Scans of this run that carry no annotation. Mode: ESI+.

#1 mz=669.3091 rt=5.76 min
669.3130	100
667.3281	49
549.2648	20
227.1794	17
609.2939	17
607.3055	13
608.3145	12
547.2820	11
610.2927	11
489.2538	9
428.2524	9
369.1954	8
121.1032	7
159.1105	6

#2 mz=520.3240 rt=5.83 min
203.1777	100
147.1152	83
443.2624	77
263.1979	76
161.1306	67
441.2810	63
383.2401	61
463.2704	51
323.2128	45
204.1797	42
381.2598	39
454.1742	38
245.2309	35
121.0984	32

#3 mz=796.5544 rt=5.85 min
796.5480	100
792.5630	7
616.3270	5
689.8145	5
667.3987	4
155.0984	4
488.9880	4
683.3778	4
735.3452	4
121.0978	4
370.8267	4
371.1622	4
141.0773	4
175.1448	4

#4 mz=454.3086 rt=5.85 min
313.2726	100
436.2882	34
452.2347	18
216.0620	10
165.1243	9
282.2739	9
283.2787	8
393.2286	8
451.2334	7
275.1972	7
117.0720	7
289.1501	6
392.2224	6
95.0832	6

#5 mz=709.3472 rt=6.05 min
709.3432	100
409.2365	28
649.3058	25
649.3396	18
133.0854	12
707.4113	10
473.7396	9
150.1339	9
589.2981	9
177.1039	9
314.8685	8
332.1961	8
532.3432	8
287.1414	8

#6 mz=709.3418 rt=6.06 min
709.3448	100
589.2922	17
706.4329	13
469.2554	13
707.4531	10
650.3253	10
649.3264	10
666.4034	8
530.2606	8
553.5217	8
639.3446	8
701.4075	8
243.2000	7
255.1582	7

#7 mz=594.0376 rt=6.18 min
89.0581	100
133.0847	95
177.1111	90
592.0464	42
291.2304	35
121.0646	30
247.2042	29
166.0858	29
586.3674	27
210.1145	26
85.0998	25
588.6890	24
588.3590	23
144.0751	22

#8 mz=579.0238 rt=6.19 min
133.0850	100
177.1100	90
579.0219	85
89.0587	65
85.0996	54
221.1376	53
291.2285	45
166.0887	37
407.2032	35
144.0782	30
155.0975	29
247.2047	28
121.0634	27
210.1157	25

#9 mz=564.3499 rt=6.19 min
133.0855	100
89.0585	82
177.1117	53
564.3557	31
247.2053	31
221.1397	29
451.2308	28
121.0645	25
165.0900	25
85.0990	24
144.0766	24
188.1024	23
127.1474	23
210.1185	23

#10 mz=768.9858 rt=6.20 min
768.9844	100
766.5079	64
767.0085	58
133.0847	42
177.1123	22
89.0586	18
247.2046	12
757.9926	8
221.1346	7
291.2263	7
127.1460	6
144.0770	6
758.5008	6
155.0980	6

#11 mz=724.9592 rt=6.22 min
724.9590	100
133.0853	52
722.9805	47
722.4874	44
89.0579	27
177.1105	23
247.2074	21
291.2314	14
716.4448	14
713.9711	10
716.9539	10
121.0620	9
243.1507	8
146.0947	8

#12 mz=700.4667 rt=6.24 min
700.4648	100
133.0841	53
247.2037	49
89.0592	44
177.1109	41
691.9526	31
291.2284	26
694.4350	23
697.3694	16
407.2051	16
166.0888	16
121.0606	15
695.4310	14
692.4561	14

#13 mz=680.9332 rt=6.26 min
680.9315	100
678.4518	45
133.0853	30
678.9548	28
89.0583	23
669.9460	16
177.1103	16
672.4189	15
670.4399	13
247.2039	12
291.2319	12
672.9182	12
221.1378	10
243.1512	7

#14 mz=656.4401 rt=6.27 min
656.4412	100
133.0851	49
89.0588	45
647.9301	33
291.2314	30
177.1101	29
247.2058	26
648.4330	24
650.4102	21
227.1996	19
451.2277	17
121.0633	16
144.0748	15
651.4074	14

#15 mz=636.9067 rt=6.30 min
636.9054	100
89.0580	34
133.0845	33
634.4316	26
628.3893	24
625.9120	21
634.9294	17
177.1081	15
121.0632	14
291.2317	13
626.4083	12
247.2049	11
579.3100	10
629.3953	9

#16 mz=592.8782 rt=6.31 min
592.8795	100
133.0845	69
177.1096	42
89.0591	40
584.8704	39
121.0635	38
221.1382	36
590.4092	34
584.3653	34
291.2301	24
581.8920	22
582.3903	20
518.8190	16
363.1780	16

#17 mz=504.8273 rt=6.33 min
133.0839	100
89.0588	83
291.2262	67
496.3105	58
177.1127	58
121.0643	47
85.0998	42
504.8349	35
433.2457	32
247.2058	29
276.1558	29
254.1467	28
430.7595	26
122.0687	21

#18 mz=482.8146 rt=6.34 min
89.0593	100
133.0844	99
451.2236	99
247.2008	96
127.1450	92
85.0988	88
188.1025	76
474.3016	76
291.2387	74
165.0869	71
177.1134	69
227.2032	63
149.0965	61
311.2096	58

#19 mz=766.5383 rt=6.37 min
766.5323	100
133.0843	20
89.0578	11
247.2039	10
749.5034	10
763.5140	7
291.2303	6
335.2559	6
750.5220	6
763.4285	5
763.4578	4
397.2695	4
177.1106	4
214.1216	4

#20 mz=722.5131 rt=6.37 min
722.5037	100
89.0583	40
133.0858	27
719.4926	27
665.3491	22
247.2031	19
291.2263	14
177.1091	14
666.3535	11
720.5027	10
663.3606	9
175.0991	9
705.4980	8
705.4636	8

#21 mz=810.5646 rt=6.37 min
810.5558	100
133.0844	39
291.2299	28
247.2054	19
177.1093	17
89.0595	12
808.4265	10
807.4749	10
117.0937	9
213.1646	9
131.0694	9
175.0934	9
751.3986	9
627.3516	8

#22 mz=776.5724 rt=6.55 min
776.5806	100
133.0845	33
89.0579	10
759.5606	9
177.1115	9
760.5533	7
363.1732	6
143.0880	5
213.2150	5
451.2424	5
661.3573	4
773.4612	4
417.2223	4
127.1526	4

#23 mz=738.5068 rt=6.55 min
738.5030	100
735.4412	12
617.3258	9
89.0583	7
736.4631	5
736.5143	5
497.2769	5
557.3120	5
734.9468	4
735.3452	4
678.3445	4
677.3443	4
325.2575	3
588.3472	3

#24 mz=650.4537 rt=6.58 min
650.4550	100
591.3312	4
648.4694	3
531.2847	3
647.3992	3
527.4957	3
465.2046	3
648.1193	3
623.3693	3
219.1047	3
175.0928	3
642.8851	3
179.0060	2
83.0087	2

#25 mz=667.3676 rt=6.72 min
667.3671	100
665.3907	26
607.3383	7
663.4666	4
547.3191	4
664.4621	4
325.2745	4
133.0854	3
665.4657	3
487.3028	3
608.3352	2
321.2427	2
664.3746	2
427.2767	2

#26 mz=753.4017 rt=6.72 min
753.4041	100
751.4213	29
693.3863	18
513.3172	18
751.5168	17
453.2938	15
573.3411	14
633.3661	11
694.3888	10
321.2378	7
634.3732	7
512.3530	6
393.2737	6
187.1504	6

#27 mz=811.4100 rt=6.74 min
811.4174	100
809.4360	43
751.3765	23
691.3716	17
511.2978	14
133.1060	10
749.4109	10
509.3266	9
752.3858	9
808.5270	9
809.5590	8
99.0476	7
153.1714	7
807.4771	7

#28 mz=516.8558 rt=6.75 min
89.0595	100
133.0833	55
417.2359	42
508.3317	33
177.1138	25
254.1444	23
188.0976	23
508.8358	22
515.3381	22
367.2566	20
166.0908	20
501.3818	19
495.3630	18
483.3654	15

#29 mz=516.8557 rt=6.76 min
516.8610	100
508.8424	57
89.0592	48
232.1318	48
186.1248	44
279.2032	35
247.2064	35
210.1125	32
417.2391	32
515.3474	29
509.3399	27
188.0970	26
406.7520	26
501.3973	25

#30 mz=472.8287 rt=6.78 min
133.0852	100
363.1719	64
464.3217	55
232.1259	50
251.0423	48
89.0591	47
233.2278	36
221.1393	35
271.2583	34
166.0863	34
80.0506	33
257.2035	32
177.1627	28
371.7363	27

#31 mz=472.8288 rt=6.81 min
89.0577	100
133.0837	60
144.0773	55
464.3230	37
137.1270	32
177.1120	31
188.1009	31
419.2273	31
363.1774	29
377.2223	27
461.8397	27
233.2249	24
221.1349	22
374.2155	22

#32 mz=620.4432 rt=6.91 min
620.4429	100
540.0023	48
477.9901	24
331.9553	23
475.9951	20
558.0181	19
269.9345	18
393.9672	16
413.9724	16
245.9354	15
247.9316	14
289.9414	14
267.9396	14
351.9597	11

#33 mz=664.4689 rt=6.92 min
664.4695	100
607.3470	9
585.3613	7
487.3006	5
661.4141	4
662.4425	4
547.3284	4
605.3567	3
177.1140	3
215.1817	2
608.3443	2
285.2597	2
255.2334	2
161.1278	2

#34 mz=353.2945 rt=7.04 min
332.3086	100
89.0571	86
113.0770	83
331.3076	76
131.0852	71
153.1024	59
95.0823	53
349.2996	53
155.1297	52
281.0780	45
333.2708	45
208.1139	43
314.2892	43
75.0288	41

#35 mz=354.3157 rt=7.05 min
331.3014	100
77.0061	53
147.0899	50
354.3168	50
75.0243	48
212.2046	34
131.0917	31
295.2789	31
245.2331	29
113.1262	26
247.2052	26
225.2011	25
237.1366	24
97.0995	23

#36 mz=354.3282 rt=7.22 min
331.2991	100
310.3082	24
295.2767	20
313.2863	17
332.3079	14
145.1032	12
101.0435	9
333.3235	9
335.2668	9
230.1381	9
117.0732	8
102.0899	8
131.0887	8
207.0251	8

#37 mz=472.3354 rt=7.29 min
271.1791	100
98.9847	89
218.1230	78
98.1068	74
139.0588	74
340.2838	72
307.2645	70
469.3494	67
470.3080	67
283.2740	57
352.1944	57
417.8342	57
193.0423	52
389.2574	52

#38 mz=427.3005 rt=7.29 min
427.3033	100
425.3061	15
111.0790	6
248.1876	5
166.0873	5
344.9337	4
239.2067	4
237.1098	4
167.0612	4
96.0847	4
327.2284	4
369.0777	4
120.0784	3
425.0204	3

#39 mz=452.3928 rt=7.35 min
435.3682	100
239.1502	34
133.0837	23
89.0615	20
436.3759	14
452.3908	11
98.9847	10
434.3387	5
267.1414	5
412.3672	5
149.0294	4
285.2683	4
183.1735	4
189.1615	4

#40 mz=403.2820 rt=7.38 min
403.2800	100
401.3422	13
386.8245	8
347.3173	7
386.3438	7
120.0793	7
371.2583	7
296.2958	6
356.2969	6
89.0561	6
129.0563	6
246.1943	6
269.1724	6
195.1204	5

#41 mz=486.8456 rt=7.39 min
478.3327	100
188.1044	89
89.0576	82
166.0884	78
221.1370	69
362.2212	57
283.2622	53
177.1126	52
186.1330	47
373.2050	43
478.4257	42
483.9148	40
133.0832	38
232.1188	37

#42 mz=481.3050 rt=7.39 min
481.3047	100
283.2579	37
89.0588	27
479.3364	20
133.0837	15
293.2148	15
284.2669	12
195.1208	10
283.1707	9
174.1362	8
362.7161	7
166.0882	7
269.2529	7
137.0986	6

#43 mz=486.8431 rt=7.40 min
89.0586	100
127.1459	42
478.3401	37
133.0855	35
478.8297	33
373.2094	32
155.0942	30
210.1123	27
199.1234	26
486.8486	26
175.0955	23
357.2861	22
479.3408	21
481.2674	21

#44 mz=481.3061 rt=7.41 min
481.3112	100
479.3332	21
283.2604	14
311.2524	11
133.0841	11
199.1227	10
89.0579	10
283.1837	9
109.0803	7
284.2812	7
377.2192	7
90.0604	6
357.0081	6
463.3911	6

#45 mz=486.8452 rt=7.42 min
373.7126	100
177.1080	91
210.1140	85
373.2208	68
478.3415	66
89.0612	62
221.1353	62
485.3137	55
90.0656	53
111.1190	49
276.1578	46
446.9682	45
133.0871	44
245.1300	44

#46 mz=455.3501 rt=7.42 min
283.2644	100
409.3589	87
89.0557	75
133.0807	70
163.1079	70
148.1162	62
281.2095	60
166.0905	53
348.7205	53
436.3604	53
453.3220	53
160.1194	51
177.0779	49
203.1711	49

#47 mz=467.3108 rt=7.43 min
467.3066	100
133.0841	23
89.0568	18
456.3243	15
351.2115	15
177.1088	11
465.3162	10
155.1042	8
254.1483	8
239.1440	8
166.1344	7
465.3725	7
276.1554	7
188.0877	6

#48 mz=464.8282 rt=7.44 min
89.0599	100
133.0832	100
144.0749	95
355.1807	82
351.7042	71
205.1955	68
333.2011	56
165.0897	55
456.8085	53
352.2035	46
353.2033	45
187.1495	42
278.2494	42
463.2979	42

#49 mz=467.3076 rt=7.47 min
467.3065	100
407.2367	18
187.0381	17
239.1445	17
296.1276	14
429.3664	14
204.2350	13
213.1715	13
99.0762	13
232.1290	13
250.2418	12
126.0231	11
210.1095	11
218.1953	11

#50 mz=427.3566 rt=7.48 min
427.3505	100
165.0895	66
425.2871	41
191.1094	35
412.3278	23
175.1912	22
109.1003	19
166.0926	19
258.1914	18
215.1364	17
124.0806	16
289.2472	16
207.1039	15
249.1954	15

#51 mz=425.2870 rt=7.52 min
425.2843	100
195.9803	9
167.1688	7
371.3077	7
227.1426	6
358.9599	6
123.1159	5
393.1920	5
335.8279	5
367.2508	5

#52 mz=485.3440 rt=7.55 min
485.3438	100
336.3274	16
133.0845	6
483.2875	5
225.2620	5
209.1885	4
165.0879	4
325.1320	4
125.1326	3
319.6844	3
482.4065	3
209.0981	3
483.4313	3
135.0580	3

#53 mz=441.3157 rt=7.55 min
441.3185	100
131.0605	13
191.1682	11
135.1175	11
133.0956	11
109.1007	10
147.1174	10
399.2088	8
180.1835	8
255.2016	8
261.2500	8
439.5107	8
321.2643	7
379.2506	7

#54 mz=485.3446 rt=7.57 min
485.3441	100
89.0585	9
207.1359	6
305.2674	6
111.1178	6
483.2469	5
336.3338	5
137.1053	5
482.4568	5
408.2927	4
250.0497	4
482.3761	4
466.4156	4
242.8656	4

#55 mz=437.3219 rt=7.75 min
437.3192	100
98.9832	77
435.3109	11
308.3395	6
423.3823	6
99.0776	6
286.1847	5
317.7323	5
267.1721	5
116.9920	5
304.1387	4
399.2265	4
135.0702	3
87.0417	3

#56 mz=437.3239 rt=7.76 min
98.9822	100
435.3000	13
435.3534	9
157.0776	5
162.0721	4
267.1696	4
187.0428	4
373.3041	4
375.2993	4
173.0221	3
347.1826	3
116.9935	3
207.1021	3
149.1269	3

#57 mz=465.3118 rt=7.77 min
463.4143	100
163.1493	92
135.1151	84
166.0952	78
345.2651	75
89.0591	73
188.1663	67
83.0851	61
406.3019	59
430.0917	59
463.2556	59
463.3812	59
188.0975	57
403.3529	57

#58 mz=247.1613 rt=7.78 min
124.0856	100
206.1374	13
83.0600	7
177.1600	6
125.0879	4
138.9581	4

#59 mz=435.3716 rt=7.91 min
98.9821	100
433.3107	10
85.0910	7
285.1710	7
179.0011	7
433.3750	7
118.9965	6
415.3477	6
248.2495	6
140.0099	5
210.9876	5
375.2858	5
166.9803	4
392.3021	4

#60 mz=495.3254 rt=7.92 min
495.3225	100
311.2918	29
97.1016	9
155.0085	9
229.0479	8
95.0830	8
310.0184	7
435.3558	7
236.9770	7
312.2910	6
297.2731	6
203.8989	5
291.1063	5
407.8263	5

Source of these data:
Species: Homo sapiens
Mass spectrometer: maXis
Preparation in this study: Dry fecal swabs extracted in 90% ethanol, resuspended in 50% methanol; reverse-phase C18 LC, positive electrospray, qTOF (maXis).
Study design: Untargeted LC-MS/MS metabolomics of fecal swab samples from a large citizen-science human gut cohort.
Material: feces
Extract: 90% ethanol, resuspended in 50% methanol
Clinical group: unhealthy (not otherwise specified)
Dataset: AmericanGut3K dataset
Tags: Fecal
